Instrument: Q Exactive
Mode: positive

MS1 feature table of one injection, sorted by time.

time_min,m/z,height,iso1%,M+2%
4.05,248.170,6.9e4,-,-
4.05,126.074,6.2e4,-,-
4.05,207.017,5.8e4,-,-
4.05,193.090,5.7e4,-,-
4.07,87.399,1.5e5,-,-
4.07,164.007,6.8e4,-,-
4.10,441.139,2.6e5,-,-
4.10,515.079,1.7e5,-,-
4.10,137.035,1.3e5,-,-
4.10,287.087,1.1e5,-,-
4.10,144.079,7.7e4,-,-
4.10,820.619,7.5e4,-,-
4.12,587.221,4.2e5,-,-
4.12,492.100,3.4e5,-,-
4.12,347.077,2.5e5,-,-
4.12,530.079,1.0e5,-,-
4.12,506.171,9.6e4,-,-
4.12,203.102,8.5e4,-,-
4.12,514.083,7.8e4,-,-
4.12,679.129,7.7e4,-,-
4.12,147.055,7.4e4,-,-
4.12,383.217,7.3e4,-,-
4.15,384.119,2.2e5,-,-
4.15,167.045,1.9e5,-,-
4.15,263.084,1.2e5,-,-
4.15,461.358,1.1e5,-,-
4.15,143.154,1.0e5,-,-
4.15,674.174,9.0e4,-,-
4.15,310.112,6.9e4,-,-
4.15,736.575,6.4e4,-,-
4.15,661.120,6.4e4,-,-
4.17,173.092,2.5e5,-,-
4.17,257.076,2.3e5,-,-
4.17,586.141,1.2e5,-,-
4.17,453.103,1.1e5,-,-
4.17,718.164,9.9e4,-,-
4.17,586.225,9.8e4,-,-
4.17,403.044,9.4e4,-,-
4.17,180.066,8.4e4,-,-
4.19,486.126,3.5e5,-,-
4.19,203.054,3.1e5,-,-
4.19,618.167,1.9e5,-,-
4.19,325.128,1.3e5,-,-
4.19,854.567,1.1e5,-,-
4.19,447.091,1.1e5,-,-
4.19,313.175,9.1e4,-,-
4.19,440.084,8.7e4,-,-
4.19,242.100,8.6e4,-,-
4.19,838.558,8.5e4,-,-
4.19,227.102,8.3e4,-,-
4.19,905.593,8.3e4,-,-
4.19,290.123,8.2e4,-,-
4.19,574.178,8.0e4,-,-
4.19,572.163,6.6e4,-,-
4.22,425.108,5.0e5,-,-
4.22,189.039,1.8e5,-,-
4.22,403.065,1.8e5,-,-
4.22,412.088,1.7e5,-,-
4.22,218.139,1.6e5,-,-
4.22,840.643,1.1e5,-,-
4.22,484.146,9.6e4,-,-
4.22,394.097,9.2e4,-,-
4.22,776.642,9.0e4,-,-
4.22,447.034,8.6e4,-,-
4.22,721.591,8.6e4,-,-
4.22,137.046,8.5e4,-,-
4.22,792.554,8.5e4,-,-
4.22,485.129,7.9e4,-,-
4.22,822.635,7.8e4,-,-
4.22,465.152,7.5e4,-,-
4.22,378.156,7.3e4,-,-
4.22,719.540,6.8e4,-,-
4.24,266.067,1.4e5,-,-
4.24,632.147,1.2e5,-,-
4.24,798.597,8.7e4,-,-
4.27,835.603,2.7e5,-,-
4.27,431.060,2.5e5,-,-
4.27,780.551,2.3e5,53,-
4.27,830.568,2.1e5,-,-
4.27,701.556,1.7e5,-,-
4.27,856.582,1.6e5,51,-
4.27,497.142,1.2e5,-,-
4.27,748.576,1.1e5,-,-
4.27,842.660,1.1e5,-,-
4.27,811.666,1.0e5,-,-
4.27,700.154,9.0e4,-,-
4.27,290.095,8.0e4,-,-
4.29,261.108,3.5e5,-,-
4.29,704.524,2.3e5,-,-
4.29,454.100,2.3e5,-,-
4.29,87.399,2.2e5,-,-
4.29,756.551,2.2e5,44,-
4.29,311.037,1.9e5,-,-
4.29,81.394,1.4e5,-,-
4.29,858.597,1.2e5,-,-
4.29,692.557,9.8e4,-,-
4.29,820.619,9.7e4,-,-
4.29,600.241,9.4e4,-,-
4.29,588.224,9.4e4,-,-
4.29,700.570,9.3e4,-,-
4.29,491.081,8.7e4,-,-
4.29,90.066,8.2e4,-,-
4.29,778.572,8.0e4,-,-
4.29,451.123,7.7e4,-,-
4.29,422.022,7.7e4,-,-
4.29,129.066,7.0e4,-,-
4.29,152.071,7.0e4,-,-
4.32,205.034,4.0e5,-,-
4.32,184.073,2.8e5,-,-
4.32,707.540,2.5e5,-,-
4.32,467.132,1.8e5,-,-
4.32,84.620,1.6e5,-,-
4.32,569.211,1.6e5,-,-
4.32,158.190,1.2e5,-,-
4.32,87.511,1.1e5,-,-
4.32,791.624,1.0e5,-,-
4.32,792.589,1.0e5,-,-
4.32,184.097,9.9e4,-,-
4.32,278.087,9.9e4,-,-
4.32,84.284,8.2e4,-,-
4.32,128.034,8.1e4,-,-
4.32,754.535,6.8e4,-,-
4.34,424.089,5.1e5,-,-
4.34,832.584,4.1e5,-,-
4.34,241.154,3.7e5,-,-
4.34,491.024,2.3e5,-,-
4.34,838.629,2.3e5,-,-
4.34,556.131,1.4e5,-,-
4.34,330.118,1.3e5,-,-
4.34,794.567,1.1e5,-,-
4.34,731.605,8.7e4,-,-
4.37,155.045,1.4e5,-,-
4.37,574.069,1.3e5,-,-
4.37,423.092,1.2e5,-,-
4.37,831.572,1.1e5,-,-
4.37,860.612,1.0e5,-,-
4.37,87.735,7.9e4,-,-
4.39,524.371,2.6e5,-,-
4.39,511.158,2.5e5,-,-
4.39,368.099,2.5e5,-,-
4.39,510.124,2.4e5,-,-
4.39,496.340,2.3e5,-,-
4.39,176.105,2.0e5,-,-
4.39,586.159,1.1e5,-,-
4.39,229.154,1.1e5,-,-
4.39,725.529,1.0e5,-,-
4.39,202.180,9.2e4,-,-
4.39,78.174,7.9e4,-,-
4.39,817.648,7.8e4,-,-
4.39,111.055,7.0e4,-,-
4.42,636.193,4.1e5,34,-
4.42,614.194,3.0e5,-,-
4.42,474.053,1.8e5,-,-
4.42,705.524,1.1e5,-,-
4.42,187.041,9.7e4,-,-
4.42,573.161,8.8e4,-,-
4.42,627.534,8.4e4,-,-
4.42,129.109,8.3e4,-,-
4.42,95.060,6.9e4,-,-
4.44,530.168,4.1e5,20,-
4.44,627.176,4.0e5,-,-
4.44,618.184,3.9e5,28,-
4.44,574.157,3.5e5,-,-
4.44,344.044,3.0e5,-,-
4.44,176.120,2.7e5,-,-
4.44,347.108,2.3e5,-,-
4.44,529.170,2.1e5,-,-
4.44,215.139,1.8e5,-,-
4.44,166.092,1.8e5,-,-
4.44,241.074,1.4e5,-,-
4.44,463.158,1.1e5,-,-
4.44,193.083,1.1e5,-,-
4.47,540.195,3.7e5,-,-
4.47,604.168,2.7e5,-,-
4.47,176.121,2.5e5,-,-
4.47,617.149,2.1e5,-,-
4.47,450.140,2.0e5,-,-
4.47,627.212,1.5e5,-,-
4.47,583.188,1.4e5,-,-
4.47,645.222,1.3e5,-,-
4.47,644.205,1.2e5,-,-
4.47,166.029,9.8e4,-,-
4.47,343.048,9.4e4,-,-
4.47,176.092,8.5e4,-,-
4.47,425.093,8.2e4,-,-
4.49,584.184,3.9e5,-,-
4.49,131.049,2.1e5,-,-
4.49,596.184,1.9e5,-,-
4.49,261.000,1.2e5,-,-
4.49,398.150,1.2e5,-,-
4.49,675.542,9.8e4,-,-
4.49,98.077,8.5e4,-,-
4.49,202.090,8.4e4,-,-
4.52,217.140,3.0e5,-,-
4.52,207.113,1.9e5,-,-
4.52,103.054,1.8e5,-,-
4.52,199.116,1.8e5,-,-
4.52,190.086,1.4e5,-,-
4.52,539.199,1.3e5,-,-
4.52,171.103,9.6e4,-,-
4.52,396.113,9.2e4,-,-
4.54,158.090,2.5e5,-,-
4.54,575.176,2.4e5,-,-
4.54,118.065,2.3e5,-,-
4.54,567.192,1.6e5,-,-
4.54,202.107,1.6e5,-,-
4.54,522.356,1.2e5,-,-
4.54,114.073,1.0e5,-,-
4.54,559.167,1.0e5,-,-
4.54,227.139,9.5e4,-,-
4.54,354.102,9.4e4,-,-
4.54,420.201,8.8e4,-,-
4.54,152.047,7.0e4,-,-
4.56,111.081,3.2e5,-,-
4.56,140.079,2.7e5,-,-
4.56,261.071,2.7e5,-,-
4.56,178.118,1.8e5,-,-
4.56,660.236,1.5e5,-,-
4.56,375.072,1.4e5,-,-
4.56,543.184,1.3e5,-,-
4.56,176.052,1.2e5,-,-
4.56,556.189,1.1e5,-,-
4.56,227.085,1.1e5,-,-
4.56,275.087,1.0e5,-,-
4.56,508.194,1.0e5,-,-
4.56,91.054,9.9e4,-,-
4.56,400.243,8.0e4,-,-
4.56,77.038,7.3e4,-,-
4.59,585.203,3.5e5,-,-
4.59,160.043,3.4e5,-,-
4.59,393.159,1.5e5,-,-
4.59,168.093,1.2e5,-,-
4.59,377.087,1.0e5,-,-
4.59,557.167,9.6e4,-,-
4.59,172.153,8.9e4,-,-
4.59,422.022,6.8e4,-,-
4.61,411.113,4.9e5,-,-
4.61,558.164,3.0e5,-,-
4.61,695.098,2.4e5,51,-
4.61,166.094,1.7e5,-,-
4.61,149.060,1.6e5,-,-
4.61,650.210,1.1e5,-,-
4.61,497.032,1.1e5,-,-
4.61,152.108,1.1e5,-,-
4.61,590.189,8.8e4,-,-
4.64,510.212,1.9e5,-,-
4.64,145.030,1.8e5,-,-
4.64,600.216,1.7e5,-,-
4.64,500.184,1.3e5,-,-
4.64,546.163,1.0e5,-,-
4.64,617.186,9.4e4,-,-
4.64,187.180,8.8e4,-,-
4.64,313.175,7.5e4,-,-
4.66,577.176,2.7e5,-,-
4.66,176.175,1.2e5,-,-
4.66,663.099,1.1e5,-,-
4.66,139.050,8.1e4,-,-
4.66,160.060,8.0e4,-,-
4.69,245.026,4.9e5,-,-
4.69,378.083,3.6e5,22,-
4.69,436.108,1.7e5,-,-
4.69,600.121,1.3e5,-,-
4.69,157.136,1.1e5,-,-
4.69,105.954,5.6e4,-,-
4.71,88.076,2.9e5,-,-
4.71,477.066,9.8e4,-,-
4.71,602.240,9.7e4,-,-
4.71,380.099,8.6e4,-,-
4.71,213.160,7.9e4,-,-
4.71,183.076,6.6e4,-,-
4.71,237.169,5.8e4,-,-
4.74,430.125,3.8e5,-,-
4.74,205.051,2.1e5,-,-
4.74,428.089,6.9e4,-,-
4.76,260.076,1.4e5,-,-
4.76,472.111,1.3e5,-,-
4.76,218.102,8.2e4,-,-
4.76,332.133,7.9e4,-,-
4.76,187.108,7.4e4,-,-
4.76,541.216,6.6e4,-,-
4.79,231.097,2.0e5,-,-
4.79,289.102,1.1e5,-,-
4.79,400.065,8.3e4,-,-
4.79,371.315,8.0e4,-,-
4.79,270.148,6.8e4,-,-
4.79,506.116,6.8e4,-,-
4.81,540.137,3.1e5,29,-
4.81,296.114,2.4e5,-,-
4.81,353.116,2.4e5,-,-
4.81,439.124,1.6e5,-,-
4.81,348.092,1.3e5,-,-
4.81,202.035,9.8e4,-,-
4.81,158.100,9.8e4,-,-
4.81,600.241,9.5e4,-,-
4.81,244.081,8.1e4,-,-
4.81,217.071,7.9e4,-,-
4.81,255.033,7.3e4,-,-
4.81,518.187,6.8e4,-,-
4.81,130.086,6.1e4,-,-
4.81,306.081,5.8e4,-,-
4.84,104.071,4.8e5,-,-
4.84,558.144,4.5e5,26,-
4.84,326.125,4.1e5,-,-
4.84,434.079,3.5e5,-,-
4.84,449.049,2.8e5,-,-
4.84,229.082,1.7e5,-,-
4.84,600.157,1.7e5,-,-
4.84,500.141,1.5e5,-,-
4.84,376.087,1.5e5,-,-
4.84,527.200,1.4e5,-,-
4.84,393.083,1.3e5,-,-
4.84,425.129,1.3e5,-,-
4.84,171.029,1.0e5,-,-
4.84,274.274,1.0e5,-,-
4.84,170.118,9.4e4,-,-
4.84,484.146,9.2e4,-,-
4.84,454.061,8.4e4,-,-
4.84,412.113,8.0e4,-,-
4.84,539.141,7.9e4,-,-
4.84,420.094,6.8e4,-,-
4.84,295.118,6.2e4,-,-
4.84,332.331,6.2e4,-,-
4.86,197.092,2.4e5,-,-
4.86,200.176,1.7e5,-,-
4.86,429.081,1.5e5,-,-
4.86,256.263,1.3e5,-,-
4.86,139.098,1.2e5,-,-
4.86,465.151,1.2e5,-,-
4.86,304.113,8.2e4,-,-
4.86,532.094,7.8e4,-,-
4.86,581.200,7.2e4,-,-
4.86,237.196,6.0e4,-,-
4.86,586.141,6.0e4,-,-
4.89,103.039,1.3e5,-,-
4.89,343.063,1.1e5,-,-
4.89,271.064,7.3e4,-,-
4.89,273.119,6.5e4,-,-
4.91,415.065,2.4e5,-,-
4.91,423.129,1.8e5,-,-
4.91,557.148,1.1e5,-,-
4.91,325.128,9.7e4,-,-
4.91,584.164,9.5e4,-,-
4.91,435.080,9.0e4,-,-
4.91,491.060,8.1e4,-,-
4.91,242.066,7.7e4,-,-
4.91,147.055,7.1e4,-,-
4.91,290.095,6.9e4,-,-
4.91,245.077,6.6e4,-,-
4.94,202.071,3.6e5,-,-
4.94,321.081,1.2e5,-,-
4.94,248.076,9.6e4,-,-
4.94,496.146,9.2e4,-,-
4.94,306.099,8.1e4,-,-
4.94,632.183,7.6e4,-,-
4.94,448.053,7.3e4,-,-
4.94,152.071,5.8e4,-,-
4.96,290.086,1.2e5,-,-
4.96,144.085,1.0e5,-,-
4.96,252.034,9.3e4,-,-
4.96,138.091,8.0e4,-,-
4.99,137.071,1.3e5,-,-
4.99,147.092,9.2e4,-,-
4.99,529.095,8.0e4,-,-
4.99,414.068,7.8e4,-,-
4.99,471.031,7.4e4,-,-
4.99,190.050,7.1e4,-,-
4.99,431.039,6.5e4,-,-
5.01,118.050,6.9e4,-,-
5.01,310.112,5.4e4,-,-
5.04,155.082,4.0e5,-,-
5.04,514.157,1.6e5,-,-
5.04,512.178,1.5e5,-,-
5.04,207.124,8.3e4,-,-
5.04,95.060,8.1e4,-,-
5.04,84.508,6.8e4,-,-
5.06,538.194,2.8e5,-,-
5.06,209.092,1.6e5,-,-
5.06,391.170,7.3e4,-,-
5.06,208.154,5.9e4,-,-
5.06,523.205,5.5e4,-,-
5.09,554.188,1.5e5,-,-
5.09,569.187,8.3e4,-,-
5.09,142.050,8.0e4,-,-
5.09,537.197,7.8e4,-,-
5.09,173.100,6.9e4,-,-
5.09,556.167,6.6e4,-,-
5.11,616.224,4.6e5,24,-
5.11,623.241,1.8e5,-,-
5.11,615.228,1.3e5,-,-
5.11,174.089,8.6e4,-,-
5.11,545.212,7.7e4,-,-
5.11,452.176,6.3e4,-,-
5.11,619.235,6.2e4,-,-
5.14,583.203,3.1e5,-,-
5.14,680.299,1.6e5,-,-
5.14,127.050,1.2e5,-,-
5.14,125.090,6.3e4,-,-
5.14,101.115,5.3e4,-,-
5.14,214.099,5.0e4,-,-
5.14,160.097,3.9e4,-,-
